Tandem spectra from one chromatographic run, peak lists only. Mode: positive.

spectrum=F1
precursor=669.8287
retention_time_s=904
# peak_mz	RA (%)
650.5766	100
651.3979	56
651.6578	36
332.9359	19
283.0582	14
653.4012	14
369.1576	14
652.7101	13
501.1364	12
311.1108	12
553.3085	11
413.9285	10
597.1210	10
633.4593	10
295.0219	10
331.1008	10
441.1786	9
469.0843	9

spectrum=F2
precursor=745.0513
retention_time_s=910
# peak_mz	RA (%)
664.3527	100
665.4175	72
667.2430	42
687.3068	32
357.0530	28
517.2478	27
370.3988	27
541.2721	18
469.1469	17
559.4282	16
411.2093	13
709.7091	12
607.2303	12
575.2402	11
743.2722	11
608.1494	11
418.0845	10
669.6467	10

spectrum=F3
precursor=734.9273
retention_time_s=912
# peak_mz	RA (%)
456.1869	100
478.1770	52
474.1792	48
457.1993	29
475.2281	18
496.1654	18
479.1267	16
235.9955	15
654.2738	5
480.2726	5
479.3168	4
655.4082	4
654.4537	3
476.1751	3
675.4678	3
654.0590	3
573.3035	3
497.1826	3

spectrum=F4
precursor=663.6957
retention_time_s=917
# peak_mz	RA (%)
607.2598	100
551.2186	65
495.1029	22
552.2164	15
552.0443	14
496.2661	13
580.1591	10
608.2257	9
265.8971	9
581.3497	9
404.0174	9
633.5543	9
321.1399	8
497.1429	8
644.7406	8
496.0185	7
606.3372	7
543.3347	7

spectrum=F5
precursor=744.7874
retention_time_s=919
# peak_mz	RA (%)
663.3821	100
664.4062	57
665.4049	12
607.3479	9
739.5539	9
657.4993	8
740.6014	5
742.5568	5
608.3123	5
741.5317	4
724.4432	4

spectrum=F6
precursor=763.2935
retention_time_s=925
# peak_mz	RA (%)
681.3829	100
529.2406	88
547.2537	68
682.3251	57
530.2545	45
413.1544	30
548.2514	25
683.3277	11
680.7161	9
531.2256	9
549.1771	7
545.3096	6
414.0628	6
543.2321	6
546.2535	5
561.2823	5
562.1541	3

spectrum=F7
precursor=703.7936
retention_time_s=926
# peak_mz	RA (%)
569.2543	100
388.9888	54
686.4196	53
393.2044	43
685.5075	38
418.9270	38
349.9401	36
570.2848	34
375.0120	24
421.0771	21
231.9497	19
591.2812	18
526.2096	18
529.3033	17
340.9134	16
577.1239	16
311.9653	15
684.6506	14

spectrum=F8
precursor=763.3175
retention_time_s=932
# peak_mz	RA (%)
482.1533	100
682.3611	46
744.4512	43
600.3602	39
582.4069	32
548.2937	25
745.5999	23
483.1161	21
492.2027	18
529.2263	15
744.6702	14
682.0074	14
545.2327	12
549.2260	11
414.0750	11
510.2161	11
428.8673	9
601.4236	8

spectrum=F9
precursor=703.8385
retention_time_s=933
# peak_mz	RA (%)
635.4123	100
350.0677	93
238.9021	83
645.6177	77
250.0221	70
316.9908	63
577.1964	63
468.1156	60
586.0221	57
374.9938	52
434.9596	51
503.0242	44
593.3674	43
621.4216	41
674.2722	37
419.0218	37
390.1783	35
475.1405	34

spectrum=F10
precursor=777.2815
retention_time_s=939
# peak_mz	RA (%)
595.4316	100
719.4106	80
695.4039	60
695.8997	19
775.5245	19
696.3401	18
583.3970	17
596.2432	15
596.4645	15
775.7123	14
393.8972	14
476.2043	14
685.6487	13
396.0221	13
697.4227	12
731.3657	12
760.6260	11
663.3971	11

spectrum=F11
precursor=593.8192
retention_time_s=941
# peak_mz	RA (%)
413.0982	100
264.9601	67
575.3497	52
414.1087	45
576.2897	44
311.2411	42
328.0843	35
509.5226	29
576.5866	27
574.4122	21
200.1154	19
360.9283	18
548.1780	16
409.8339	15
189.0514	11
212.9592	10
325.0516	10
459.3023	9

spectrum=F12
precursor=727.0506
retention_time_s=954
# peak_mz	RA (%)
681.3476	100
682.3557	44
725.5255	34
682.0814	9
560.9291	7
446.9971	5
663.4471	5
664.4360	5
683.0811	5
546.2338	5
683.3869	4
413.0858	4
571.2153	4
543.2786	4
252.9498	4
680.2750	3
250.9933	3
276.1155	3

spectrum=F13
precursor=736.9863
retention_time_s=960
# peak_mz	RA (%)
456.2130	100
480.2240	52
474.2132	48
538.4127	46
556.4213	32
457.2255	32
236.0261	23
539.4121	19
498.2313	18
574.4170	17
481.1997	16
557.4349	10
558.4603	10
475.2067	8
276.1694	7
280.1183	7
575.3882	6
499.2009	5

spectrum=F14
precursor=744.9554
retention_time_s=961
# peak_mz	RA (%)
664.3662	100
608.2960	33
665.3529	28
663.3753	23
463.1128	18
508.0226	17
663.9855	16
743.4106	15
283.1515	14
662.5047	12
396.2718	11
743.2286	9
726.1796	8
228.1156	7
659.4596	7
600.7094	6
742.7407	6
570.3658	5

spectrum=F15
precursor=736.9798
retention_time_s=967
# peak_mz	RA (%)
456.2063	100
538.4381	58
480.2001	56
474.2083	54
556.4783	33
539.4061	25
457.2244	22
236.0432	17
574.4448	16
558.4210	16
498.2251	16
481.2101	14
276.1014	10
280.1404	9
557.4406	9
475.2867	8
458.1907	8
259.1506	8

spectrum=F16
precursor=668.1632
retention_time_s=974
# peak_mz	RA (%)
587.3430	100
586.3373	87
588.3093	20

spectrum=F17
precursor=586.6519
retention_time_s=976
# peak_mz	RA (%)
530.2170	100
474.1251	60
531.2816	28
475.1793	15
476.2812	8
532.3523	4

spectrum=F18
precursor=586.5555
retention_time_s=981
# peak_mz	RA (%)
474.1046	100
530.1370	98
531.1576	40
475.2019	37
530.3827	29
476.1490	20
532.4330	11
260.9903	10
371.0844	9
350.2091	9
419.0840	7
281.1468	7
474.9284	6

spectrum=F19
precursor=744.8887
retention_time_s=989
# peak_mz	RA (%)
664.3990	100
663.4178	42
665.3683	29
664.5524	24
664.0523	23
727.3826	20
673.0573	12
464.2418	11
489.3967	10
307.9630	10
726.7731	9
308.9014	9
608.3056	9
628.5311	8
432.9436	8
725.4468	8
422.8658	7
700.5176	7

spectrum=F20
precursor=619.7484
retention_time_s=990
# peak_mz	RA (%)
341.1468	100
282.2407	84
208.8674	73
220.9249	68
586.0217	62
487.9626	59
589.3655	55
255.2405	52
284.8680	49
469.5222	48
601.3026	47
565.2404	46
413.2711	44
321.1465	43
602.5432	40
550.1782	40
432.9652	39
513.1794	38

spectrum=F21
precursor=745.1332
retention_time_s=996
# peak_mz	RA (%)
664.4072	100
663.3731	41
665.3321	37
463.1385	10
608.4305	8
261.2092	7
377.0219	7
608.2047	6
432.9592	6
610.2404	6
713.5846	6
489.2718	6
711.3986	6
477.1839	6
552.0842	6
607.1993	6
475.2093	6
225.9282	6

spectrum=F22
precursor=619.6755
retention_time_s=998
# peak_mz	RA (%)
603.3851	100
577.5217	83
458.1471	72
372.1158	69
602.4280	58
349.1292	56
362.0565	53
394.0843	52
252.9283	51
430.1156	51
541.4277	48
521.3029	47
269.0308	45
600.5529	40
364.9241	40
561.5403	38
335.0535	36
544.3348	34

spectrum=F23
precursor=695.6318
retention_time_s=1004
# peak_mz	RA (%)
453.2419	100
439.1501	95
440.1431	88
411.1736	78
678.6179	72
384.0531	61
375.1783	59
673.4291	57
425.0220	49
525.2094	48
409.9909	47
640.3372	47
287.0847	45
612.0538	35
512.4977	34
412.9655	32
398.9903	29
364.8652	29

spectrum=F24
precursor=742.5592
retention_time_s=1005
# peak_mz	RA (%)
663.3576	100
664.3630	46
607.2952	24
608.3374	12
740.4860	7
609.4100	6
661.2895	6
725.3230	5
657.6782	4
333.0776	4
697.1874	4
382.1160	4
695.6163	4
276.0843	4
661.0220	3
622.7735	3
619.2721	3
463.1931	3

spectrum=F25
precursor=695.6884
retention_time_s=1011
# peak_mz	RA (%)
678.5646	100
425.2394	71
439.0796	58
612.3135	50
427.1790	44
356.9058	41
648.5526	33
453.9927	33
440.3342	32
480.3969	30
679.7412	28
438.1788	26
632.6163	26
311.1874	25
593.5237	24
453.0896	23
368.0847	23
638.2723	23

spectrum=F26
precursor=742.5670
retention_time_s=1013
# peak_mz	RA (%)
663.3607	100
664.3389	69
740.6244	17
697.2961	15
663.5348	14
433.0802	14
607.3364	12
463.0930	10
661.4082	9
682.2410	8
600.2490	8
599.5065	7
608.3395	7
658.1479	6
723.5614	6
487.0845	6
583.2734	6
434.1068	6

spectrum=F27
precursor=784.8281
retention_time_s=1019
# peak_mz	RA (%)
779.5763	100
780.5175	84
778.5385	37
722.3880	37
781.6649	36
453.2485	32
599.4148	25
708.2391	23
320.9622	22
504.1939	22
527.3236	21
716.4594	20
477.3221	19
613.3967	19
773.3506	18
665.3033	18
703.2773	18
262.9592	18

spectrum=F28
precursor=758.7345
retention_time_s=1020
# peak_mz	RA (%)
738.5524	100
739.5042	43
576.4498	16
740.4528	14
577.4210	8
753.6240	4
737.4707	4
738.0261	4

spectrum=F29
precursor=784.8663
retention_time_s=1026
# peak_mz	RA (%)
723.4716	100
703.4078	56
599.4898	47
779.6257	34
504.0536	28
782.4477	26
724.3893	24
738.2967	23
781.6238	22
501.2779	22
520.2782	20
528.9313	19
502.2890	18
377.0218	18
471.2096	18
763.5530	17
722.4547	17
746.6160	17

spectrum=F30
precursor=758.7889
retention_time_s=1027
# peak_mz	RA (%)
738.5220	100
739.5461	48
576.4385	21
740.4976	14
577.4123	9
502.1802	6
741.4471	5
578.4010	5
575.5963	3
664.3994	3

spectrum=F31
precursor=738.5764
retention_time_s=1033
# peak_mz	RA (%)
558.3943	100
560.3855	37
576.4775	28
276.0858	25
259.0645	20
300.1471	14
456.2120	14
559.3419	13
260.1327	11
720.4608	10
277.1851	10
561.5742	8
693.4419	7
295.1068	7
502.2721	6
561.4017	6
276.2883	6
259.2244	6

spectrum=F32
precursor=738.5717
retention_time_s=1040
# peak_mz	RA (%)
558.4100	100
276.1737	65
576.4291	50
559.4761	30
560.4983	18
259.0652	12
575.5435	12
720.5786	11
576.1669	10
539.4041	9
656.5222	8
577.0232	8
294.1207	8
377.0223	8
694.6797	8
577.3491	7
456.2583	7
482.2799	7

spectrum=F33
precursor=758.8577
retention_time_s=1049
# peak_mz	RA (%)
739.5518	100
741.6120	35
740.4874	29
677.8657	20
575.3962	16
502.4281	14
739.1673	13
577.5420	12
596.4980	11
659.4283	11
715.4286	10
578.4280	9
448.8037	7
497.2406	5
685.8652	5
588.0852	5
500.9602	5
757.3029	3

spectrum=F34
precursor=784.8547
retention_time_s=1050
# peak_mz	RA (%)
764.2411	100
378.1159	95
621.6782	46
709.3362	38
588.3031	35
479.0583	33
601.4908	32
570.1785	31
391.8032	31
768.4686	31
600.4299	27
529.1154	25
721.9898	24
625.3655	22
511.0526	17
426.2712	17
410.8654	15
603.3667	13

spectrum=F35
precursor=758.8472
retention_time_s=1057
# peak_mz	RA (%)
739.4897	100
575.4912	75
740.5413	45
711.4592	36
323.8656	36
318.6780	26
675.3657	18
726.5847	17
646.1777	16
698.0436	13
676.4589	9
688.5207	8
313.0834	7

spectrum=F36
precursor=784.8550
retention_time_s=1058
# peak_mz	RA (%)
761.3186	100
749.4934	92
765.4251	72
522.0535	33
441.9905	32
478.8655	31
767.3968	26
766.4900	21
686.4274	18
703.1837	17
587.6456	16
468.2406	11
704.6111	8
738.4285	5
723.9553	5

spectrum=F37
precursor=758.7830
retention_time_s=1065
# peak_mz	RA (%)
739.6030	100
533.8969	67
711.1470	59
741.3972	50
740.5847	39
590.2727	22
507.0206	18
502.2606	17
716.4894	16
739.3646	14
588.5223	9
738.8310	8
533.2899	3

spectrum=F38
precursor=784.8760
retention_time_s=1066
# peak_mz	RA (%)
726.2100	100
709.4288	99
528.8661	70
515.2720	49
600.4312	45
645.3972	45
748.2462	44
739.2717	44
755.8660	40
511.2716	35
637.0214	30
601.3971	29
740.1777	27
419.7418	23
613.4917	21
745.9600	18
541.0844	11
393.1155	8

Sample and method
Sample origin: Fungi
Instrument: amaZon X
Preparation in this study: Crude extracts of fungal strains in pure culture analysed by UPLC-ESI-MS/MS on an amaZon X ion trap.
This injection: setting: root endosphere isolate; material: crude extract of pure fungal culture; method: UPLC-ESI-MS/MS, amaZon X
Data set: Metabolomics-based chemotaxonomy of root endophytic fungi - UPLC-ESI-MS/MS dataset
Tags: Endophytes, Fungi
Repository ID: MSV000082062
